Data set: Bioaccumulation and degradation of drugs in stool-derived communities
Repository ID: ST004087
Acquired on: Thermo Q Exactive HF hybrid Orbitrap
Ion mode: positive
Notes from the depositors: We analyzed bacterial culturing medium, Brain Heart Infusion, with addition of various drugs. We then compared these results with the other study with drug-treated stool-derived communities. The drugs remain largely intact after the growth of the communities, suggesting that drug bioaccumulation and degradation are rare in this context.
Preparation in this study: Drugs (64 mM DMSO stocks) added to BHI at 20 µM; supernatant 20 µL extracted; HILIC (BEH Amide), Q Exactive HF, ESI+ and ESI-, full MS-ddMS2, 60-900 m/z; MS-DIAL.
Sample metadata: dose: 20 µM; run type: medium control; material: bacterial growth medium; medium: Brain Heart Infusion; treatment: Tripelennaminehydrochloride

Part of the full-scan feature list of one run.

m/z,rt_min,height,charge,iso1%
360.023,0.47,3.5e5,-,-
190.119,0.47,3.5e5,-,-
106.050,0.47,3.3e5,-,-
239.995,0.47,2.6e6,1,9
138.055,0.47,1.6e6,-,-
201.991,0.47,8.8e5,-,-
198.124,0.47,6.7e5,-,-
147.092,0.47,4.6e5,-,-
64.016,0.47,4.5e5,-,-
338.342,0.47,4.0e5,-,-
379.963,0.47,3.2e5,-,-
255.076,0.48,2.1e6,-,-
201.123,0.48,9.3e5,-,-
147.984,0.48,3.7e5,-,-
326.080,0.49,2.0e6,-,-
315.191,0.49,8.5e5,-,-
228.123,0.49,7.3e5,-,-
230.175,0.49,7.2e5,-,-
317.207,0.49,7.1e5,-,-
276.123,0.49,4.2e5,-,-
367.106,0.49,4.1e5,-,-
121.966,0.49,4.0e5,-,-
105.954,0.49,3.8e5,-,-
354.239,0.49,1.0e6,-,-
327.191,0.49,9.8e5,-,-
163.070,0.49,4.6e5,-,-
301.176,0.50,1.6e6,-,-
216.159,0.50,8.1e5,-,-
239.011,0.50,4.5e5,-,-
158.154,0.50,4.2e5,-,-
214.144,0.50,3.9e5,-,-
458.137,0.50,3.2e5,-,-
155.974,0.51,1.6e6,-,-
303.043,0.51,1.1e6,-,-
199.001,0.51,1.0e6,-,-
206.129,0.51,9.2e5,-,-
407.946,0.51,7.3e5,-,-
297.053,0.51,7.0e5,-,-
384.347,0.51,5.8e5,-,-
442.983,0.51,5.0e5,-,-
173.985,0.51,4.9e5,-,-
119.090,0.51,4.3e5,-,-
251.139,0.51,3.8e5,-,-
195.006,0.51,3.7e5,-,-
269.150,0.51,3.7e5,-,-
100.076,0.51,2.6e6,-,-
111.020,0.51,1.7e6,-,-
340.223,0.51,8.3e5,-,-
264.160,0.51,6.2e5,-,-
156.066,0.51,5.2e5,-,-
97.515,0.51,4.3e5,-,-
99.014,0.51,3.6e5,-,-
274.027,0.51,3.2e5,-,-
164.071,0.52,2.9e6,1,9
185.128,0.52,1.8e6,-,-
215.085,0.52,1.2e6,-,-
327.083,0.52,3.2e5,-,-
121.076,0.53,1.8e6,-,-
89.507,0.53,1.2e6,-,-
126.091,0.53,6.4e5,-,-
287.160,0.53,6.2e5,-,-
326.207,0.53,5.1e5,-,-
74.061,0.53,4.8e5,-,-
252.134,0.53,3.2e5,-,-
309.087,0.53,4.6e6,1,17
124.087,0.53,3.5e6,-,-
144.102,0.53,2.1e6,1,12
271.202,0.53,1.5e6,-,-
236.128,0.53,1.4e6,-,-
239.139,0.53,1.4e6,-,-
166.097,0.53,1.1e6,-,-
98.060,0.53,1.1e6,-,-
209.129,0.53,1.0e6,-,-
110.522,0.53,8.2e5,-,-
291.170,0.53,6.8e5,-,-
390.239,0.53,6.7e5,-,-
226.107,0.53,5.8e5,-,-
305.186,0.53,4.2e5,-,-
356.254,0.54,2.6e6,1,19
116.071,0.54,1.9e6,-,-
188.128,0.54,1.6e6,-,-
285.144,0.54,1.5e6,-,-
275.139,0.54,9.7e5,-,-
398.228,0.54,8.7e5,-,-
171.113,0.54,8.1e5,-,-
312.064,0.54,7.7e5,-,-
300.134,0.54,7.5e5,-,-
212.127,0.54,7.4e5,-,-
116.082,0.54,7.1e5,-,-
265.155,0.54,5.7e5,-,-
180.113,0.54,5.3e5,-,-
299.160,0.54,5.1e5,-,-
324.192,0.54,4.9e5,-,-
289.157,0.54,3.8e5,-,-
185.092,0.54,3.7e5,-,-
303.010,0.54,3.6e5,-,-
141.102,0.54,3.5e5,-,-
373.962,0.54,3.3e5,-,-
313.176,0.54,3.3e5,-,-
169.097,0.55,2.8e6,-,-
97.040,0.55,1.9e6,-,-
227.011,0.55,1.4e6,-,-
452.183,0.55,1.1e6,-,-
342.239,0.55,9.0e5,-,-
358.176,0.55,4.7e5,-,-
343.223,0.55,4.3e5,-,-
410.228,0.55,3.8e5,-,-
384.213,0.55,3.4e6,1,18
169.061,0.55,1.8e6,-,-
112.076,0.55,1.7e6,-,-
152.034,0.55,1.6e6,-,-
258.188,0.55,1.0e6,-,-
241.027,0.55,8.7e5,-,-
402.075,0.55,7.6e5,-,-
218.976,0.55,6.9e5,-,-
280.127,0.55,4.6e5,-,-
128.514,0.56,4.1e6,-,-
217.977,0.56,3.7e6,-,-
196.957,0.56,3.7e6,-,-
319.186,0.56,1.8e6,-,-
301.212,0.56,1.6e6,-,-
167.081,0.56,1.4e6,-,-
273.181,0.56,1.3e6,-,-
176.951,0.56,1.2e6,-,-
199.144,0.56,1.1e6,-,-
108.001,0.56,1.1e6,-,-
150.951,0.56,7.8e5,-,-
406.195,0.56,6.2e5,-,-
213.123,0.56,5.8e5,-,-
475.259,0.56,5.5e5,-,-
224.139,0.56,4.5e5,-,-
238.107,0.56,4.3e5,-,-
379.186,0.56,4.3e5,-,-
175.983,0.56,3.0e6,-,-
134.956,0.56,1.9e6,-,-
453.307,0.56,1.5e6,-,-
243.170,0.56,1.3e6,-,-
194.129,0.56,1.2e6,-,-
232.064,0.56,9.0e5,-,-
200.092,0.56,6.9e5,-,-
269.186,0.56,4.8e5,-,-
287.197,0.57,3.8e6,-,-
147.007,0.57,3.2e6,-,-
135.055,0.57,8.8e5,-,-
221.973,0.58,4.2e6,-,-
324.876,0.58,2.4e6,-,-
223.968,0.58,2.0e6,-,-
195.123,0.58,1.5e6,-,-
178.090,0.58,4.4e6,-,-
365.903,0.58,4.2e6,-,-
255.963,0.58,2.6e6,-,-
63.007,0.58,2.3e6,-,-
278.015,0.58,1.3e6,-,-
402.890,0.59,4.1e6,-,-
160.034,0.59,4.1e6,-,-
143.990,0.59,2.3e6,-,-
260.956,0.59,1.6e6,-,-
165.501,0.60,3.6e6,-,-
65.994,0.60,2.2e6,-,-
246.931,0.60,1.6e6,-,-
145.986,0.61,4.2e6,-,-
62.990,0.61,3.4e6,-,-
145.489,0.61,2.6e6,-,-
161.027,0.61,2.4e6,-,-
274.184,0.61,1.4e6,-,-
81.004,0.62,2.6e6,-,-
294.993,0.62,1.7e6,-,-
62.019,0.63,4.6e6,-,-
124.076,0.64,4.0e6,-,-
453.307,0.64,2.0e6,-,-
83.017,0.64,1.7e6,-,-
223.968,0.64,1.5e6,-,-
157.028,0.64,4.6e6,-,-
139.087,0.64,1.6e6,-,-
186.076,0.65,1.5e6,-,-
204.123,0.66,1.9e6,-,-
154.086,0.66,4.3e6,-,-
305.171,0.66,4.0e6,-,-
173.128,0.66,3.2e6,-,-
162.077,0.66,3.1e6,-,-
115.050,0.66,2.2e6,-,-
273.181,0.66,2.0e6,-,-
168.102,0.66,1.8e6,-,-
72.081,0.66,1.6e6,-,-
160.097,0.67,3.0e6,-,-
146.060,0.67,3.0e6,-,-
259.165,0.67,1.9e6,-,-
273.950,0.68,4.6e6,-,-
176.951,0.68,7.5e5,-,-
339.137,0.68,3.0e6,-,-
174.113,0.68,1.0e6,-,-
167.081,0.69,3.4e6,-,-
292.103,0.69,1.3e6,-,-
336.166,0.70,9.8e5,-,-
324.876,0.70,6.7e5,-,-
138.091,0.70,3.2e6,-,-
104.071,0.70,1.6e6,-,-
199.189,0.70,1.4e6,-,-
221.968,0.70,1.4e6,-,-
399.762,0.70,1.1e6,-,-
370.233,0.70,1.1e6,-,-
233.095,0.70,9.2e5,-,-
127.059,0.70,7.4e5,-,-
236.963,0.71,4.6e6,-,-
256.252,0.71,3.4e6,-,-
220.976,0.71,2.1e6,-,-
139.988,0.71,1.5e6,-,-
188.092,0.71,1.3e6,-,-
117.006,0.71,3.5e6,-,-
256.102,0.71,3.0e6,-,-
217.977,0.71,2.3e6,-,-
361.048,0.71,1.6e6,-,-
378.038,0.71,1.2e6,-,-
421.244,0.71,1.0e6,-,-
301.118,0.71,9.2e5,-,-
196.956,0.72,2.6e6,-,-
149.071,0.72,2.4e6,-,-
204.087,0.72,1.1e6,-,-
256.156,0.73,3.2e6,-,-
128.514,0.73,2.8e6,-,-
229.155,0.73,1.7e6,-,-
256.210,0.73,1.7e6,-,-
108.045,0.73,1.3e6,-,-
241.170,0.73,1.2e6,-,-
275.160,0.73,7.5e5,-,-
218.976,0.73,7.0e5,-,-
227.139,0.73,3.9e6,-,-
207.186,0.73,2.7e6,-,-
199.975,0.73,1.5e6,-,-
177.102,0.73,5.9e5,-,-
237.124,0.73,5.9e5,-,-
122.097,0.74,3.3e6,-,-
168.063,0.74,3.2e6,-,-
201.123,0.74,1.5e6,-,-
208.097,0.74,1.2e6,-,-
213.102,0.74,1.0e6,-,-
236.095,0.74,7.7e5,-,-
239.139,0.74,5.5e5,-,-
128.071,0.75,2.3e6,-,-
263.999,0.75,1.1e6,-,-
110.522,0.75,5.1e5,-,-
169.977,0.75,5.0e5,-,-
129.096,0.75,1.3e6,-,-
342.075,0.75,8.8e5,-,-
156.066,0.76,3.6e6,-,-
158.081,0.76,1.9e6,-,-
296.068,0.76,6.0e5,-,-
184.986,0.77,3.7e6,-,-
174.076,0.77,2.2e6,-,-
107.061,0.77,6.4e5,-,-
119.061,0.77,4.0e6,-,-
64.295,0.77,3.7e6,-,-
255.036,0.77,3.0e6,-,-
257.333,0.77,2.9e6,-,-
64.296,0.77,2.6e6,-,-
121.076,0.77,2.4e6,-,-
197.108,0.77,1.4e6,-,-
255.173,0.77,1.2e6,-,-
111.020,0.77,1.0e6,-,-
301.048,0.77,9.5e5,-,-
296.135,0.77,8.8e5,-,-
140.996,0.77,7.9e5,-,-
291.134,0.77,7.3e5,-,-
143.959,0.77,7.1e5,-,-
184.097,0.77,6.3e5,-,-
139.963,0.77,5.9e5,-,-
141.066,0.77,3.4e5,-,-
328.916,0.78,2.1e6,-,-
186.981,0.78,1.5e6,-,-
183.989,0.78,1.4e6,-,-
198.112,0.78,1.2e6,-,-
511.255,0.78,1.1e6,-,-
358.057,0.78,9.2e5,-,-
223.988,0.78,9.2e5,-,-
439.132,0.78,8.2e5,-,-
288.134,0.78,6.6e5,-,-
182.990,0.78,5.2e5,-,-
179.118,0.78,4.0e5,-,-
60.045,0.79,3.1e6,-,-
315.211,0.79,1.9e6,-,-
200.996,0.79,1.5e6,-,-
180.159,0.79,1.4e6,-,-
261.144,0.79,1.4e6,-,-
159.113,0.79,1.3e6,-,-
266.165,0.79,1.2e6,-,-
317.030,0.79,1.1e6,-,-
109.023,0.79,7.4e5,-,-
359.265,0.79,6.6e5,-,-
252.123,0.79,6.5e5,-,-
141.983,0.79,6.1e5,-,-
169.076,0.79,3.8e6,-,-
227.154,0.79,3.5e6,-,-
159.969,0.79,2.4e6,-,-
113.964,0.79,1.9e6,-,-
291.155,0.79,1.5e6,-,-
247.108,0.79,9.2e5,-,-
89.507,0.79,7.6e5,-,-
70.066,0.79,7.1e5,-,-
235.108,0.79,5.5e5,-,-
111.056,0.79,4.2e5,-,-
205.170,0.80,4.4e6,1,14
176.092,0.80,2.7e6,-,-
335.033,0.80,5.6e5,-,-
98.512,0.81,3.9e6,-,-
180.102,0.81,9.8e5,-,-
202.107,0.81,3.9e5,-,-
180.990,0.81,1.8e6,-,-
257.150,0.81,1.7e6,-,-
280.043,0.81,1.1e6,-,-
336.190,0.81,9.9e5,-,-
238.108,0.81,8.3e5,-,-
425.972,0.81,7.5e5,-,-
473.117,0.81,4.8e5,-,-
171.113,0.81,4.5e5,-,-
270.017,0.81,3.4e5,-,-
185.097,0.82,4.5e6,1,12
130.086,0.82,2.0e6,-,-
110.065,0.82,1.9e6,-,-
79.019,0.82,1.7e6,-,-
321.070,0.82,1.7e6,-,-
197.092,0.82,1.4e6,-,-
441.271,0.82,1.0e6,1,18
210.112,0.82,8.7e5,-,-
327.155,0.82,8.0e5,-,-
234.134,0.82,7.6e5,-,-
211.144,0.82,4.6e5,-,-
168.113,0.83,1.7e6,-,-
437.117,0.83,1.4e6,1,27
271.165,0.83,1.3e6,1,18
97.969,0.83,1.2e6,-,-
242.165,0.83,9.8e5,-,-
255.134,0.83,8.9e5,-,-
493.266,0.83,8.3e5,1,23
224.012,0.83,7.9e5,-,-
95.061,0.83,5.3e5,-,-
123.097,0.83,3.4e5,-,-
237.134,0.83,3.2e5,-,-
344.218,0.83,2.5e6,-,-
245.150,0.83,1.7e6,-,-
252.150,0.83,1.5e6,1,26
423.103,0.83,1.1e6,1,23
287.889,0.83,9.3e5,-,-
168.066,0.83,6.8e5,-,-
194.104,0.83,6.4e5,-,-
396.213,0.83,5.7e5,-,-
387.089,0.83,5.2e5,-,-
267.132,0.83,5.0e5,-,-
273.181,0.83,4.6e5,-,-
153.102,0.83,4.5e5,-,-
327.134,0.83,4.3e5,-,-
307.979,0.83,3.9e5,-,-
268.129,0.83,3.8e5,-,-
478.143,0.83,3.6e5,-,-
293.148,0.83,3.6e5,-,-
64.016,0.83,3.2e5,-,-
113.035,0.84,9.6e5,-,-
129.066,0.84,7.8e5,-,-
464.128,0.84,4.2e5,-,-
99.014,0.84,3.5e5,-,-
272.176,0.85,6.3e5,-,-
285.144,0.85,4.0e5,-,-
249.006,0.85,3.9e5,-,-
200.085,0.85,3.6e5,-,-
132.066,0.85,3.6e5,-,-
366.200,0.85,3.6e5,-,-
536.105,0.85,3.2e5,-,-
88.112,0.85,4.6e6,-,-
192.069,0.85,1.1e6,-,-
187.108,0.85,7.7e5,-,-
143.082,0.85,6.8e5,-,-
294.053,0.85,6.3e5,-,-
192.077,0.85,6.3e5,-,-
179.079,0.85,4.2e5,-,-
274.274,0.85,3.6e5,-,-
138.995,0.86,2.9e6,-,-
299.032,0.86,1.9e6,1,12
326.043,0.86,1.3e6,1,16
277.139,0.86,1.2e6,-,-
340.059,0.86,1.2e6,-,-
328.177,0.86,6.7e5,-,-
279.133,0.86,5.8e5,-,-
345.222,0.86,5.2e5,-,-
252.084,0.86,4.9e5,-,-
439.984,0.86,3.3e5,-,-
282.054,0.86,3.2e5,-,-
197.111,0.87,2.4e6,-,-
115.087,0.87,1.7e6,-,-
152.071,0.87,1.2e6,-,-
480.154,0.87,9.2e5,-,-
181.988,0.87,8.3e5,-,-
305.113,0.87,5.3e5,-,-
239.103,0.87,3.9e5,-,-
88.112,0.87,4.6e6,-,-
285.017,0.87,1.6e6,-,-
116.144,0.87,1.5e6,-,-
254.150,0.87,7.3e5,-,-
214.107,0.87,4.0e5,-,-
466.140,0.88,1.1e6,-,-
130.159,0.88,6.0e5,-,-
177.102,0.88,3.5e5,-,-
